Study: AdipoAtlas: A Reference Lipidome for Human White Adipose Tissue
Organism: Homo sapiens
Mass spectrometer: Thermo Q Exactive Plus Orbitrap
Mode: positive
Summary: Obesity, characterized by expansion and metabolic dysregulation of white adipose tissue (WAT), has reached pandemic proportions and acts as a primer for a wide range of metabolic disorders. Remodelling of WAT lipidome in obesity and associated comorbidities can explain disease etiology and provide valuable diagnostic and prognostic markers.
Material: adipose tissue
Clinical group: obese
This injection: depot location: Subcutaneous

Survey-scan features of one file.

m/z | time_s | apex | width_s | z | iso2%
257.100 | 60 | 1.3e6 | 10 | - | -
530.281 | 60 | 1.3e6 | 9 | - | -
235.238 | 60 | 1.2e6 | 4 | - | -
323.170 | 60 | 1.2e6 | 10 | - | -
102.128 | 60 | 1.1e6 | 11 | - | -
525.289 | 60 | 1.1e6 | 5 | - | -
347.209 | 60 | 1.1e6 | 9 | - | -
460.276 | 60 | 1.1e6 | 10 | - | -
569.315 | 60 | 1.0e6 | 6 | - | -
189.052 | 60 | 1.0e6 | 4 | - | -
599.390 | 60 | 1.0e6 | 7 | - | -
629.887 | 60 | 9.9e5 | 7 | - | -
367.196 | 60 | 9.9e5 | 9 | - | -
166.086 | 60 | 9.1e5 | 11 | - | -
710.417 | 60 | 9.0e5 | 6 | - | -
679.900 | 60 | 8.6e5 | 8 | - | -
696.900 | 60 | 8.5e5 | 6 | 2 | -
485.359 | 60 | 8.5e5 | 7 | - | -
221.170 | 60 | 7.8e5 | 9 | - | -
531.325 | 60 | 7.7e5 | 8 | - | -
427.240 | 60 | 7.6e5 | 11 | - | -
153.066 | 60 | 7.4e5 | 12 | - | -
341.181 | 60 | 7.4e5 | 10 | - | -
458.944 | 60 | 6.4e5 | 5 | - | -
620.370 | 60 | 6.4e5 | 5 | - | -
548.292 | 60 | 6.3e5 | 8 | - | -
760.963 | 60 | 6.2e5 | 6 | - | -
360.238 | 60 | 6.0e5 | 8 | - | -
680.370 | 60 | 5.9e5 | 5 | - | -
570.336 | 60 | 5.9e5 | 7 | - | -
530.404 | 60 | 5.9e5 | 7 | - | -
652.412 | 60 | 3.2e6 | 7 | 1 | -
490.286 | 60 | 2.8e6 | 9 | 1 | -
297.154 | 60 | 2.7e6 | 9 | - | -
133.086 | 60 | 2.5e6 | 13 | - | -
487.299 | 60 | 2.0e6 | 7 | - | -
340.197 | 60 | 1.9e6 | 10 | - | -
301.126 | 60 | 1.5e6 | 8 | - | -
696.438 | 60 | 1.4e6 | 8 | - | -
574.307 | 60 | 1.2e6 | 9 | - | -
177.112 | 60 | 1.1e6 | 9 | - | -
450.262 | 60 | 1.1e6 | 6 | - | -
572.022 | 60 | 1.0e6 | 7 | - | -
185.129 | 60 | 1.0e6 | 9 | - | -
442.228 | 60 | 9.4e5 | 9 | - | -
132.102 | 60 | 9.4e5 | 10 | - | -
412.746 | 60 | 9.0e5 | 6 | - | -
187.058 | 60 | 8.8e5 | 10 | - | -
504.302 | 60 | 8.3e5 | 6 | - | -
171.063 | 60 | 8.0e5 | 10 | - | -
300.700 | 60 | 8.0e5 | 9 | - | -
279.144 | 60 | 7.5e5 | 11 | - | -
477.959 | 60 | 7.4e5 | 6 | - | -
636.344 | 60 | 6.7e5 | 5 | - | -
740.464 | 60 | 6.5e5 | 5 | - | -
576.323 | 60 | 6.4e5 | 4 | - | -
333.152 | 60 | 6.3e5 | 5 | - | -
270.155 | 61 | 3.6e6 | 10 | - | -
212.149 | 61 | 2.2e6 | 9 | - | -
265.705 | 61 | 1.8e6 | 9 | - | -
416.249 | 61 | 1.6e6 | 8 | - | -
201.073 | 61 | 1.4e6 | 7 | - | -
212.118 | 61 | 1.4e6 | 9 | - | -
191.091 | 61 | 1.2e6 | 11 | - | -
226.129 | 61 | 9.7e5 | 11 | - | -
618.333 | 61 | 9.6e5 | 9 | - | -
342.176 | 61 | 8.2e5 | 8 | - | -
270.978 | 61 | 6.6e5 | 4 | - | -
250.180 | 61 | 5.7e5 | 9 | - | -
248.222 | 61 | 5.2e6 | 10 | 1 | -
372.223 | 61 | 2.2e6 | 9 | - | -
328.197 | 61 | 1.9e6 | 9 | - | -
135.003 | 61 | 1.2e6 | 7 | - | -
289.126 | 61 | 1.1e6 | 7 | - | -
430.229 | 61 | 5.6e5 | 8 | - | -
149.129 | 62 | 3.2e6 | 8 | - | -
117.055 | 62 | 1.6e6 | 11 | - | -
150.105 | 62 | 1.4e6 | 9 | - | -
170.190 | 62 | 1.0e6 | 7 | - | -
129.102 | 62 | 9.6e5 | 15 | - | -
342.212 | 62 | 9.5e5 | 11 | - | -
116.144 | 62 | 8.6e5 | 8 | - | -
122.097 | 62 | 6.6e5 | 9 | - | -
197.079 | 62 | 5.5e5 | 10 | - | -
265.204 | 62 | 5.1e6 | 8 | - | -
247.181 | 62 | 3.0e6 | 10 | - | -
348.210 | 62 | 2.4e6 | 11 | - | -
529.400 | 62 | 1.8e6 | 9 | - | -
260.009 | 62 | 7.2e5 | 12 | - | -
264.196 | 62 | 5.1e5 | 9 | - | -
243.183 | 63 | 3.0e6 | 9 | 2 | -
214.948 | 63 | 1.3e6 | 6 | - | -
362.210 | 63 | 7.2e5 | 10 | - | -
224.128 | 63 | 7.0e5 | 15 | - | -
254.160 | 63 | 5.6e5 | 10 | - | -
260.164 | 63 | 5.2e5 | 7 | - | -
380.169 | 63 | 2.5e6 | 12 | - | -
284.170 | 63 | 2.5e6 | 9 | - | -
181.963 | 63 | 1.5e6 | 9 | - | -
298.150 | 63 | 1.2e6 | 9 | - | -
267.144 | 63 | 1.1e6 | 9 | - | -
152.102 | 63 | 5.1e5 | 5 | - | -
107.071 | 63 | 5.0e5 | 12 | - | -
209.102 | 64 | 2.5e6 | 13 | - | -
152.100 | 64 | 1.1e6 | 12 | - | -
130.159 | 64 | 8.9e5 | 11 | - | -
386.202 | 64 | 6.9e5 | 7 | - | -
453.344 | 64 | 6.1e5 | 9 | - | -
179.965 | 65 | 3.1e6 | 9 | - | -
240.144 | 65 | 2.2e6 | 9 | - | -
183.102 | 65 | 1.5e6 | 5 | - | -
116.071 | 65 | 1.0e6 | 13 | - | -
211.094 | 65 | 7.2e5 | 12 | - | -
130.086 | 65 | 7.1e5 | 12 | - | -
178.107 | 65 | 6.4e5 | 8 | - | -
155.154 | 65 | 6.2e5 | 6 | - | -
157.084 | 65 | 5.7e5 | 10 | - | -
248.184 | 65 | 5.3e5 | 7 | - | -
349.214 | 65 | 5.2e5 | 8 | - | -
223.118 | 65 | 5.4e6 | 10 | 1 | -
195.088 | 65 | 1.6e6 | 11 | - | -
209.138 | 65 | 1.6e6 | 10 | - | -
196.118 | 65 | 1.3e6 | 9 | - | -
316.238 | 65 | 7.2e5 | 9 | - | -
152.071 | 66 | 4.1e6 | 12 | - | -
179.091 | 66 | 2.4e6 | 10 | - | -
325.171 | 66 | 2.2e6 | 11 | 1 | -
172.097 | 66 | 1.4e6 | 10 | - | -
246.124 | 66 | 8.9e5 | 11 | - | -
228.121 | 66 | 8.8e5 | 13 | - | -
237.133 | 66 | 8.7e5 | 8 | - | -
357.215 | 66 | 8.5e5 | 5 | 2 | -
340.260 | 66 | 8.4e5 | 11 | - | -
253.105 | 66 | 6.7e5 | 9 | - | -
264.176 | 66 | 6.5e5 | 8 | - | -
254.123 | 66 | 6.2e5 | 7 | - | -
103.039 | 66 | 5.6e5 | 9 | - | -
270.191 | 66 | 5.5e5 | 7 | - | -
358.187 | 66 | 4.3e6 | 13 | 1 | -
430.244 | 66 | 2.0e6 | 6 | 1 | -
227.175 | 66 | 1.3e6 | 11 | - | -
217.121 | 66 | 1.2e6 | 8 | - | -
283.152 | 66 | 1.0e6 | 12 | - | -
298.186 | 66 | 7.2e5 | 10 | - | -
193.107 | 66 | 6.6e5 | 9 | - | -
240.111 | 66 | 4.9e5 | 5 | - | -
215.126 | 67 | 1.3e6 | 10 | - | -
282.155 | 67 | 7.2e5 | 9 | - | -
272.101 | 67 | 6.3e5 | 10 | - | -
158.081 | 67 | 5.8e5 | 9 | - | -
214.084 | 67 | 5.8e5 | 8 | - | -
225.110 | 67 | 2.0e6 | 12 | - | -
252.144 | 67 | 1.2e6 | 9 | - | -
223.094 | 67 | 8.3e5 | 11 | - | -
216.067 | 67 | 8.1e5 | 10 | - | -
250.119 | 67 | 7.8e5 | 9 | - | -
112.087 | 67 | 6.5e5 | 9 | - | -
293.090 | 67 | 5.2e5 | 10 | - | -
288.150 | 68 | 3.2e6 | 11 | 1 | -
193.144 | 68 | 1.4e6 | 10 | - | -
194.085 | 68 | 1.0e6 | 8 | - | -
312.202 | 68 | 5.3e6 | 9 | 1 | -
267.996 | 68 | 2.2e6 | 9 | - | -
356.228 | 68 | 9.7e5 | 8 | - | -
269.995 | 68 | 8.2e5 | 10 | - | -
267.120 | 68 | 7.6e5 | 9 | - | -
255.120 | 68 | 7.3e5 | 9 | - | -
472.312 | 68 | 7.0e5 | 8 | - | -
244.154 | 68 | 6.2e5 | 10 | - | -
317.157 | 68 | 6.1e5 | 8 | - | -
254.100 | 68 | 5.8e5 | 13 | - | -
269.136 | 68 | 5.7e5 | 10 | - | -
253.141 | 68 | 5.0e5 | 8 | - | -
295.175 | 69 | 1.2e6 | 8 | - | -
275.079 | 69 | 1.1e6 | 8 | - | -
302.979 | 69 | 9.8e5 | 6 | - | -
251.149 | 69 | 9.5e5 | 10 | - | -
268.176 | 69 | 9.4e5 | 8 | - | -
251.125 | 69 | 9.4e5 | 8 | - | -
246.170 | 69 | 8.4e5 | 10 | - | -
516.338 | 69 | 8.0e5 | 7 | - | -
204.113 | 69 | 7.7e5 | 10 | - | -
139.075 | 69 | 7.2e5 | 13 | - | -
173.049 | 69 | 7.1e5 | 9 | - | -
207.123 | 69 | 6.5e5 | 8 | - | -
295.152 | 69 | 6.4e5 | 8 | - | -
229.144 | 69 | 6.3e5 | 9 | - | -
428.286 | 69 | 6.1e5 | 9 | - | -
213.112 | 69 | 5.0e5 | 11 | - | -
114.092 | 69 | 4.9e6 | 10 | - | -
183.102 | 69 | 2.9e6 | 5 | - | -
267.156 | 69 | 1.4e6 | 9 | - | -
132.048 | 69 | 1.2e6 | 9 | - | -
153.091 | 69 | 1.1e6 | 12 | - | -
111.081 | 69 | 9.5e5 | 12 | - | -
227.128 | 69 | 6.8e5 | 6 | - | -
214.095 | 69 | 5.5e5 | 5 | - | -
251.185 | 70 | 2.5e6 | 9 | 1 | -
211.133 | 70 | 1.5e6 | 7 | 1 | -
169.086 | 70 | 1.0e6 | 13 | - | -
